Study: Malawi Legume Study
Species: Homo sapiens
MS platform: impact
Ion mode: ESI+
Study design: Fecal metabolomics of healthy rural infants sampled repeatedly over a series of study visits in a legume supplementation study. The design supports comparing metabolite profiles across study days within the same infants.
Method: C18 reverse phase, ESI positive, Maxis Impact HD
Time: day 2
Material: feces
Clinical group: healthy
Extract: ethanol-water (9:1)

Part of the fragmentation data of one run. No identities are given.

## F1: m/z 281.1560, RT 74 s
m/z (Th) | abundance [%]
120.0811 | 100
103.0597 | 16
261.1234 | 14
155.0765 | 10
163.1604 | 9
277.9665 | 8
278.9248 | 7
277.0309 | 7
129.1065 | 7
130.0826 | 6
84.9618 | 6
183.1418 | 6
254.0376 | 6
111.1207 | 6
155.9615 | 6
121.0724 | 6
139.1173 | 6
192.0393 | 6

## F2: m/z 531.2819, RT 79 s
m/z (Th) | abundance [%]
361.1733 | 100
446.7369 | 39
531.2843 | 35
447.2416 | 26
528.2888 | 15
343.1721 | 15
404.9663 | 14
369.3665 | 14
509.9388 | 13
275.0117 | 12
191.0952 | 12
198.0571 | 12
393.4730 | 12
171.0546 | 12
272.1219 | 12
410.0565 | 12
463.1931 | 12
404.7573 | 11

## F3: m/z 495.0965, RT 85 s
m/z (Th) | abundance [%]
361.0619 | 100
245.0347 | 33
362.0639 | 21
227.0254 | 15
201.0446 | 8
209.0147 | 7
165.0217 | 6
363.0601 | 6
263.0447 | 5
379.0744 | 4

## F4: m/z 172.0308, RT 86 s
m/z (Th) | abundance [%]
107.0501 | 100
132.0063 | 13
150.0139 | 12
165.0273 | 12
108.0567 | 10
172.0297 | 9
131.9321 | 9
84.9614 | 7
125.9897 | 7
83.0864 | 6
104.0026 | 5
136.9751 | 5
143.9995 | 5
149.9769 | 5
88.9562 | 4
166.9911 | 4

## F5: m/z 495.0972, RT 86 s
m/z (Th) | abundance [%]
361.0598 | 100
245.0349 | 21
362.0646 | 17
227.0232 | 11
183.0341 | 7
343.0549 | 5
165.0237 | 4
363.0612 | 4

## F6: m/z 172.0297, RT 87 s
m/z (Th) | abundance [%]
107.0496 | 100
165.0199 | 24
147.0120 | 16
150.0100 | 14
108.0523 | 13
172.0321 | 13
130.0400 | 12
104.0109 | 11
143.9995 | 10
167.0357 | 9
125.9851 | 9
158.9976 | 9
84.9621 | 8
153.0579 | 7
148.0204 | 7
79.0544 | 6

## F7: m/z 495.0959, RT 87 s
m/z (Th) | abundance [%]
361.0615 | 100
245.0328 | 21
362.0626 | 19
183.0323 | 11
227.0233 | 10
201.0430 | 8
147.0153 | 7
343.0480 | 6
246.0377 | 5
384.0740 | 4

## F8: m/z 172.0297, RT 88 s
m/z (Th) | abundance [%]
107.0503 | 100
150.0142 | 19
143.9953 | 15
84.9587 | 13
147.0132 | 12
106.0527 | 10
149.9229 | 10
148.0246 | 8
163.0022 | 8
108.0528 | 7
90.9041 | 6
131.9917 | 6
153.0573 | 5

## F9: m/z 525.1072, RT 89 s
m/z (Th) | abundance [%]
391.0708 | 100
239.0243 | 59
257.0343 | 56
373.0564 | 54
221.0151 | 33
374.0680 | 22
258.0339 | 12
245.0347 | 12
392.0754 | 11
319.0137 | 10
361.0518 | 10
169.0463 | 9
160.9949 | 9
392.0978 | 9
246.0409 | 8
238.9847 | 8
406.8486 | 8
208.0659 | 8

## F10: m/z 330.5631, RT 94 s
m/z (Th) | abundance [%]
162.0569 | 100
282.0319 | 58
208.0611 | 45
256.0532 | 27
220.0301 | 23
264.0190 | 21
192.0354 | 19
190.0547 | 16
238.0455 | 16
163.0587 | 15
254.0362 | 13
190.0323 | 12
143.1255 | 10
236.0301 | 9
231.1104 | 9
149.0623 | 9
184.1100 | 6
210.0463 | 6

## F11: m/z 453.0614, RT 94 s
m/z (Th) | abundance [%]
453.0583 | 100
282.0323 | 76
256.0515 | 34
210.0499 | 30
300.0426 | 21
162.0544 | 20
208.0578 | 16
273.0307 | 15
264.0213 | 15
400.2414 | 13
202.0193 | 12
263.9660 | 12
190.0464 | 10
295.0922 | 10
246.0059 | 10
216.0573 | 9
325.0449 | 9
77.0221 | 8

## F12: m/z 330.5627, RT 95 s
m/z (Th) | abundance [%]
162.0559 | 100
282.0316 | 66
208.0636 | 32
300.0381 | 22
163.0602 | 18
256.0491 | 13
190.0486 | 12
236.0398 | 12
264.0172 | 12
283.0339 | 12
192.0340 | 10
228.0556 | 9
220.0283 | 7
210.0428 | 6
144.0449 | 6
218.0002 | 6
170.9973 | 5
191.0513 | 5

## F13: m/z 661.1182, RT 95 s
m/z (Th) | abundance [%]
453.0633 | 100
282.0290 | 52
264.0196 | 23
471.0694 | 22
454.0639 | 21
472.0678 | 12
300.0432 | 12
273.0242 | 10
220.0338 | 9
208.0576 | 9
283.0336 | 9
162.0551 | 8
256.0516 | 8
190.0535 | 6
359.0435 | 6
246.0089 | 5
455.0486 | 5
192.0336 | 5

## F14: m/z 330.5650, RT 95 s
m/z (Th) | abundance [%]
162.0566 | 100
282.0294 | 53
208.0612 | 32
190.0514 | 28
238.0416 | 24
256.0558 | 19
264.0203 | 14
283.0352 | 14
300.0412 | 13
210.0458 | 11
144.0457 | 8
236.0372 | 7
220.0299 | 7
284.0324 | 5
265.0272 | 5
230.0448 | 5
184.0114 | 4
202.0200 | 4

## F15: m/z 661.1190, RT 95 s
m/z (Th) | abundance [%]
453.0623 | 100
282.0304 | 75
264.0219 | 38
471.0675 | 37
454.0643 | 30
208.0637 | 28
162.0576 | 16
273.0208 | 14
472.0729 | 13
283.0320 | 10
300.0461 | 9
246.0127 | 8
359.0482 | 8
254.0356 | 7
238.0411 | 6
236.0273 | 6
393.0681 | 6
455.0663 | 6

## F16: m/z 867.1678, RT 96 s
m/z (Th) | abundance [%]
453.0618 | 100
282.0297 | 37
471.0692 | 31
660.1173 | 28
454.0642 | 22
472.0781 | 17
661.1155 | 12
264.0190 | 11
300.0388 | 7
220.0273 | 7
254.0348 | 7
246.0047 | 6
283.0346 | 6
455.0717 | 5

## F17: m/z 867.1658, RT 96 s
m/z (Th) | abundance [%]
453.0642 | 100
282.0305 | 61
471.0728 | 47
660.1151 | 37
264.0196 | 29
454.0657 | 24
661.1116 | 19
472.0717 | 16
300.0361 | 10
256.0543 | 9
246.0063 | 8
455.0705 | 7
284.0403 | 5
202.0210 | 5
174.0271 | 5
283.0309 | 5
273.0290 | 5
367.0993 | 5

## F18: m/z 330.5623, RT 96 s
m/z (Th) | abundance [%]
162.0562 | 100
282.0291 | 69
208.0630 | 26
264.0175 | 19
190.0528 | 16
256.0505 | 16
210.0443 | 12
300.0451 | 11
192.0361 | 10
238.0415 | 10
144.0475 | 10
236.0413 | 9
86.0974 | 7
190.0201 | 6
202.0185 | 6
228.0613 | 6
163.0625 | 6
209.0662 | 5

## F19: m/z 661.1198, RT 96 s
m/z (Th) | abundance [%]
453.0604 | 100
282.0316 | 38
471.0715 | 26
264.0211 | 15
454.0665 | 11
300.0407 | 9
208.0606 | 9
210.0455 | 8
283.0345 | 8
246.0107 | 8
238.0453 | 6
472.0763 | 6
256.0508 | 5
281.9858 | 5
359.0457 | 5
455.0690 | 5
252.0283 | 4
162.0539 | 4

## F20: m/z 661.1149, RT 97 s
m/z (Th) | abundance [%]
453.0608 | 100
282.0323 | 38
264.0227 | 20
208.0615 | 20
454.0645 | 19
471.0689 | 18
162.0554 | 6
190.0499 | 6
455.0595 | 6
256.0525 | 6
220.0302 | 5
192.0325 | 4
238.0410 | 4
246.0065 | 4
452.9669 | 4

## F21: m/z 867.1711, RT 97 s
m/z (Th) | abundance [%]
453.0611 | 100
282.0309 | 49
471.0702 | 39
454.0687 | 25
660.1230 | 24
472.0693 | 23
661.1130 | 19
264.0194 | 15
300.0414 | 12
246.0084 | 11
283.0315 | 7
220.0303 | 6
662.1198 | 5
202.0196 | 5

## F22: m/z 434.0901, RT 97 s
m/z (Th) | abundance [%]
230.0447 | 100
162.0565 | 18
190.0517 | 18
282.0323 | 10
208.0594 | 10
231.0486 | 5
248.0534 | 4
209.0643 | 4
238.0427 | 4

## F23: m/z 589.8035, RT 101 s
m/z (Th) | abundance [%]
426.1345 | 100
483.6818 | 96
486.6856 | 91
284.1198 | 87
127.0843 | 83
411.2320 | 78
444.6994 | 78
550.2238 | 76
193.1050 | 74
588.2485 | 72
115.0879 | 70
424.0643 | 70
536.6369 | 70
206.1368 | 67
286.1561 | 67
374.9685 | 67
349.6949 | 65
443.1685 | 65

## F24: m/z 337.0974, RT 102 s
m/z (Th) | abundance [%]
243.0347 | 100
335.1251 | 94
129.0629 | 86
306.0344 | 86
296.9698 | 83
130.0652 | 81
132.0920 | 81
264.0204 | 81
173.0884 | 72
271.0840 | 72
331.2202 | 72
152.9728 | 69
220.0320 | 69
251.1029 | 67
256.0564 | 67
158.9340 | 64
162.0496 | 64
300.0898 | 64

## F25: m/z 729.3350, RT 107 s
m/z (Th) | abundance [%]
373.1715 | 100
729.3328 | 54
203.1052 | 20
229.1325 | 18
201.1249 | 17
373.1176 | 13
374.1720 | 12
268.1318 | 11
286.1479 | 11
417.4455 | 11
568.9828 | 10
620.8109 | 10
622.6865 | 10
444.2097 | 10
397.0800 | 10
642.0971 | 10
639.6796 | 9
727.2778 | 9

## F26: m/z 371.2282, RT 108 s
m/z (Th) | abundance [%]
215.1391 | 100
371.2268 | 39
254.1521 | 13
256.1324 | 13
229.1560 | 12
169.1362 | 11
157.0995 | 11
273.1564 | 10
272.1632 | 10
349.0054 | 9
216.1463 | 9
84.0889 | 8
272.1405 | 7
171.0710 | 7
354.1710 | 7
332.1835 | 7
369.1963 | 7
229.9229 | 6

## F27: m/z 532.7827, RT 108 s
m/z (Th) | abundance [%]
532.7797 | 100
127.0890 | 23
155.0820 | 16
449.8123 | 8
271.1425 | 8
313.1885 | 8
242.1165 | 7
272.1749 | 7
434.8318 | 7
447.7104 | 6
213.0021 | 6
217.1218 | 6
398.2138 | 6
459.4557 | 6
187.1083 | 6
358.0903 | 6
407.6510 | 6
427.0786 | 6

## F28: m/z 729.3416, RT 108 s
m/z (Th) | abundance [%]
373.1736 | 100
201.1227 | 44
229.1204 | 25
203.1000 | 20
493.1877 | 18
286.1375 | 17
501.0638 | 15
676.0816 | 13
171.0780 | 12
592.4016 | 12
573.1161 | 12
355.1579 | 11
483.2706 | 11
629.7015 | 11
532.7585 | 11
689.9052 | 11
695.5194 | 11
230.1212 | 10

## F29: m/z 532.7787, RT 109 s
m/z (Th) | abundance [%]
532.7807 | 100
155.0820 | 26
127.0870 | 25
255.1544 | 12
187.1100 | 11
483.1289 | 7
316.9010 | 7
524.2859 | 6
513.2916 | 6
143.0873 | 5
446.7409 | 5
171.0787 | 5
271.1949 | 5
198.0857 | 5
495.2113 | 5
197.0493 | 5
213.1513 | 5
373.9389 | 5

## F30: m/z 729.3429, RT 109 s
m/z (Th) | abundance [%]
373.1729 | 100
729.3433 | 73
229.1251 | 20
203.1036 | 16
201.1265 | 15
268.1318 | 12
460.0078 | 9
442.9517 | 8
377.9321 | 8
183.0801 | 8
208.0776 | 8
329.1902 | 8
370.9488 | 8
405.1656 | 8
502.9623 | 8
573.7188 | 8
86.0613 | 7
342.1728 | 7

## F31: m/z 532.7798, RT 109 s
m/z (Th) | abundance [%]
532.7805 | 100
127.0865 | 20
155.0827 | 20
396.1928 | 15
417.0906 | 8
495.2451 | 7
513.2610 | 5
324.7393 | 5
380.0895 | 5
529.7657 | 5
376.1311 | 5
514.2871 | 4
522.2409 | 4
294.1543 | 4
357.2536 | 4
388.1107 | 4
492.2148 | 4
257.1117 | 4

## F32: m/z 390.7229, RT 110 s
m/z (Th) | abundance [%]
334.1781 | 100
129.0680 | 41
86.0987 | 33
328.2041 | 24
244.1550 | 22
301.1866 | 22
171.0742 | 20
249.1421 | 20
329.1901 | 19
325.8695 | 18
328.7536 | 16
283.7377 | 16
143.0745 | 15
339.0857 | 15
175.1059 | 15
129.1016 | 14
375.6906 | 14
383.1276 | 14

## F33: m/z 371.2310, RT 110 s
m/z (Th) | abundance [%]
215.1403 | 100
371.2260 | 49
155.0845 | 18
142.0842 | 13
196.0630 | 13
216.1432 | 11
195.0779 | 10
334.1578 | 9
171.0791 | 9
301.7637 | 8
315.1322 | 8
360.1927 | 8
127.0890 | 8
201.0454 | 8
237.1397 | 7
318.8894 | 7
339.0139 | 7
121.0809 | 6

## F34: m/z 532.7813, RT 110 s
m/z (Th) | abundance [%]
532.7816 | 100
127.0888 | 15
155.0823 | 9
156.0886 | 8
396.1918 | 8
171.0742 | 8
128.0913 | 7
531.2714 | 6
346.1338 | 6
454.1289 | 5
214.1044 | 5
480.4438 | 5
325.1512 | 5
456.0870 | 5
143.0791 | 5
222.0150 | 4
360.8137 | 4
515.1892 | 4

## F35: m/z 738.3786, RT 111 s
m/z (Th) | abundance [%]
738.3736 | 100
495.2636 | 30
438.2214 | 20
127.0880 | 18
242.1206 | 17
552.2620 | 16
329.0986 | 14
171.0809 | 14
553.2893 | 13
595.1221 | 13
203.8035 | 12
339.1693 | 12
396.1861 | 12
511.3984 | 11
226.1173 | 11
409.7622 | 11
470.0718 | 11
585.7147 | 11

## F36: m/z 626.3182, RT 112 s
m/z (Th) | abundance [%]
623.0344 | 100
624.0330 | 26
456.2070 | 15
286.1478 | 14
622.0261 | 12
268.1277 | 11
171.0809 | 10
622.5269 | 9
183.9539 | 7
513.1210 | 7
457.9836 | 7
332.9725 | 6
447.6584 | 6
438.2318 | 6
349.9734 | 6
559.0239 | 6
188.0797 | 5
416.9742 | 5

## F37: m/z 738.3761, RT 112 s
m/z (Th) | abundance [%]
738.3773 | 100
127.0866 | 26
268.1309 | 16
325.1598 | 14
396.1892 | 13
499.3291 | 12
568.1392 | 12
736.3587 | 12
368.1952 | 11
646.1827 | 11
244.1388 | 11
412.0316 | 11
187.1087 | 9
552.3076 | 9
416.0510 | 9
495.2557 | 9
530.0349 | 9
553.2742 | 9

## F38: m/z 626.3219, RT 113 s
m/z (Th) | abundance [%]
623.0303 | 100
286.1395 | 25
624.0308 | 18
457.2135 | 11
541.0142 | 9
456.2021 | 9
622.0200 | 8
155.0825 | 7
243.9428 | 6
229.9169 | 6
475.9905 | 6
189.0815 | 5
287.1420 | 5
622.9584 | 5
303.9955 | 5
441.6927 | 4
204.1067 | 4
434.8432 | 4

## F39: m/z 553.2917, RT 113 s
m/z (Th) | abundance [%]
553.2936 | 100
466.7431 | 30
504.5930 | 22
101.0703 | 20
505.2667 | 20
382.6991 | 20
442.2018 | 19
157.0909 | 17
255.1532 | 17
487.7745 | 17
475.2463 | 13
300.1210 | 13
418.3533 | 13
541.1198 | 13
274.1077 | 12
509.0219 | 12
301.1648 | 12
369.1983 | 12

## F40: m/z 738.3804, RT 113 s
m/z (Th) | abundance [%]
738.3788 | 100
155.0841 | 28
553.2868 | 12
628.7006 | 12
636.5385 | 12
242.1133 | 12
339.1642 | 12
383.0455 | 11
467.2540 | 11
368.2013 | 11
456.3960 | 10
269.1199 | 10
524.0424 | 10
622.2761 | 10
642.3058 | 10
326.3658 | 10
445.6841 | 10
723.4901 | 10

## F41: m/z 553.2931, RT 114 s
m/z (Th) | abundance [%]
553.2983 | 100
157.0961 | 15
458.0667 | 15
476.2488 | 15
475.7520 | 14
475.2521 | 13
342.1832 | 13
504.9289 | 13
101.0697 | 12
129.1041 | 12
285.1615 | 12
544.7765 | 12
155.0826 | 11
357.1680 | 11
427.0738 | 9
382.7090 | 8
254.0994 | 8
550.2764 | 8

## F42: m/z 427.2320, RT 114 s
m/z (Th) | abundance [%]
363.2030 | 100
363.7029 | 54
129.1078 | 17
86.0978 | 16
229.1310 | 14
310.0903 | 12
338.1863 | 11
274.1611 | 10
341.3930 | 10
144.0817 | 10
260.0140 | 9
127.0864 | 9
129.0690 | 9
288.0017 | 9
335.0978 | 9
250.9362 | 8
338.3454 | 8
112.0861 | 8

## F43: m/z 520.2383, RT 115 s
m/z (Th) | abundance [%]
520.2413 | 100
143.0842 | 39
120.0807 | 37
171.0775 | 34
361.1908 | 31
185.0962 | 26
290.1593 | 24
157.0968 | 18
132.0651 | 16
279.1333 | 14
389.1818 | 14
189.0900 | 13
380.1201 | 12
290.1366 | 12
402.2026 | 12
319.1552 | 11
282.9691 | 11
492.0959 | 11

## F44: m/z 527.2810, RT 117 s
m/z (Th) | abundance [%]
357.1799 | 100
187.1093 | 58
527.2831 | 30
358.1755 | 28
244.1355 | 20
155.0846 | 10
143.0793 | 8
188.1146 | 7
270.1130 | 7
452.6697 | 6
520.2347 | 6
437.7324 | 6
502.3059 | 6
127.0803 | 6
171.0738 | 6
397.1211 | 6
400.1956 | 5
366.9575 | 5

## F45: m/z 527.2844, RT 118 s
m/z (Th) | abundance [%]
357.1770 | 100
187.1100 | 78
527.2813 | 41
244.1311 | 12
171.0777 | 12
358.1835 | 9
188.1124 | 8
226.1245 | 6
458.7478 | 6
206.1322 | 6
380.0584 | 6
127.0851 | 6
223.0985 | 6
517.7824 | 6
357.1396 | 5
525.2621 | 5
86.1014 | 5
143.0785 | 5

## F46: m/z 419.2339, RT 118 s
m/z (Th) | abundance [%]
334.1817 | 100
334.6825 | 28
143.1194 | 14
249.1506 | 7
171.1120 | 6
171.0762 | 6
155.0845 | 6
143.0823 | 5
86.0605 | 4
255.1441 | 4
329.1969 | 4

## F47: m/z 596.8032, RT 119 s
m/z (Th) | abundance [%]
596.8002 | 100
584.3018 | 25
171.0791 | 18
414.2343 | 17
228.1019 | 16
342.1434 | 15
465.2069 | 13
426.2406 | 12
381.2020 | 12
506.8134 | 11
440.4953 | 10
155.0898 | 10
338.1140 | 10
585.3124 | 10
155.0679 | 10
316.9361 | 10
388.1661 | 9
369.2133 | 9

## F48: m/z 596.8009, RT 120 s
m/z (Th) | abundance [%]
596.8021 | 100
584.3005 | 18
539.7816 | 13
269.1190 | 10
500.6060 | 9
387.9842 | 9
86.0614 | 9
555.1489 | 8
594.3159 | 7
155.0875 | 7
171.0813 | 7
428.8545 | 7
414.2357 | 7
127.0520 | 6
288.7154 | 6
171.8687 | 6
449.1773 | 6
505.7988 | 6

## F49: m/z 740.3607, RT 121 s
m/z (Th) | abundance [%]
740.3547 | 100
369.2174 | 36
215.1423 | 29
370.2167 | 16
301.1167 | 13
480.7240 | 13
693.4843 | 11
180.1733 | 11
282.7007 | 11
370.1755 | 11
575.2488 | 10
691.6069 | 10
589.7526 | 10
346.1660 | 10
645.0207 | 10
244.0929 | 10
428.3643 | 10
357.0298 | 9

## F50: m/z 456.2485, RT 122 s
m/z (Th) | abundance [%]
456.2497 | 100
155.0823 | 26
127.0881 | 20
302.1714 | 19
371.1882 | 18
371.6828 | 16
156.0838 | 16
438.2284 | 14
171.0803 | 12
342.0973 | 10
268.1417 | 10
143.0831 | 9
128.0888 | 8
346.9689 | 8
348.0847 | 7
330.1266 | 7
289.1284 | 7
405.2033 | 7

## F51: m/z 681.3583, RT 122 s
m/z (Th) | abundance [%]
681.3561 | 100
215.1399 | 46
171.0766 | 36
369.2137 | 34
272.1589 | 23
155.0830 | 16
313.1504 | 12
522.2928 | 12
314.1542 | 11
613.2610 | 11
464.2252 | 11
536.3772 | 11
373.2295 | 10
490.0261 | 10
242.1199 | 10
351.2052 | 9
511.0751 | 9
560.6365 | 9

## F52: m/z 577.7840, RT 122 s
m/z (Th) | abundance [%]
484.7340 | 100
577.7816 | 45
485.2310 | 25
187.1077 | 18
364.1302 | 17
485.7442 | 15
494.6879 | 14
120.0831 | 12
513.2092 | 12
463.2666 | 12
152.0762 | 12
263.1074 | 12
446.1999 | 12
474.0777 | 12
453.7356 | 11
74.9427 | 10
377.1721 | 10
230.7778 | 9

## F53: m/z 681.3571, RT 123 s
m/z (Th) | abundance [%]
681.3594 | 100
369.2179 | 33
272.1693 | 19
155.0828 | 19
215.1372 | 16
242.1146 | 12
157.0974 | 11
171.0852 | 11
612.6513 | 9
484.7498 | 7
551.6340 | 7
313.1505 | 6
500.5709 | 6
542.2845 | 6
370.2109 | 6
568.2946 | 6
571.7198 | 6
557.7090 | 5

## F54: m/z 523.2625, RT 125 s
m/z (Th) | abundance [%]
523.2583 | 100
515.2522 | 25
171.0784 | 23
520.5464 | 22
203.1023 | 21
86.0609 | 19
521.2073 | 17
521.2557 | 17
358.6550 | 16
458.1891 | 16
387.4388 | 15
143.0838 | 14
437.7173 | 14
494.8712 | 13
388.6638 | 13
431.1254 | 13
411.0568 | 12
283.1364 | 12

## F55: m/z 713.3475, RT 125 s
m/z (Th) | abundance [%]
713.3517 | 100
373.2062 | 25
430.2397 | 23
543.2840 | 23
242.1137 | 21
656.3280 | 15
185.0951 | 13
525.2247 | 11
471.6508 | 11
172.0803 | 11
276.1577 | 11
314.0062 | 9
343.9827 | 9
503.8137 | 9
147.8631 | 9
272.1435 | 9
615.1281 | 8
506.6754 | 8

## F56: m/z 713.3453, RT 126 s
m/z (Th) | abundance [%]
713.3466 | 100
373.2128 | 10
171.0768 | 8
543.3021 | 6
656.3248 | 6
599.2631 | 6
242.1165 | 6
543.2678 | 5
675.2305 | 5
509.0493 | 5
531.8284 | 5
414.9727 | 5
669.1537 | 5
582.2557 | 5
253.1320 | 5
647.2595 | 4
436.3803 | 4
523.8878 | 4

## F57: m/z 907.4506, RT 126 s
m/z (Th) | abundance [%]
907.4561 | 100
828.8969 | 39
639.3530 | 37
204.1427 | 25
542.2934 | 19
829.9046 | 16
526.2258 | 15
511.2578 | 14
211.1061 | 13
268.1292 | 13
349.1928 | 12
572.8188 | 11
575.7753 | 11
342.6556 | 11
803.1227 | 11
857.4109 | 11
604.7509 | 11
606.1190 | 11

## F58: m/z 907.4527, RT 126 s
m/z (Th) | abundance [%]
907.4477 | 100
829.4026 | 28
828.8992 | 15
268.1293 | 12
639.3669 | 8
372.2290 | 7
412.1856 | 7
183.0797 | 6
542.2975 | 6
751.3397 | 5
829.1759 | 5
857.4254 | 5
255.1491 | 5
269.1261 | 5
327.1283 | 4
197.0987 | 4
579.5668 | 4
368.1986 | 4

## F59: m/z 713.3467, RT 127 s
m/z (Th) | abundance [%]
713.3448 | 100
543.2750 | 17
171.0768 | 14
143.0826 | 13
656.3305 | 13
373.2067 | 12
493.1231 | 12
711.2997 | 11
525.2212 | 11
665.5219 | 10
711.3394 | 10
544.2884 | 9
530.1352 | 8
532.9808 | 8
660.4267 | 8
448.0934 | 7
654.1492 | 7
493.7767 | 7

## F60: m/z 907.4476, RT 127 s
m/z (Th) | abundance [%]
907.4484 | 100
828.9028 | 21
829.4111 | 17
155.0833 | 13
372.2224 | 12
509.2353 | 11
569.2670 | 9
542.3019 | 8
467.1971 | 7
809.4352 | 7
857.4206 | 7
857.9200 | 7
639.3475 | 7
780.8804 | 6
129.0990 | 6
286.1341 | 6
773.3226 | 6
799.7974 | 6
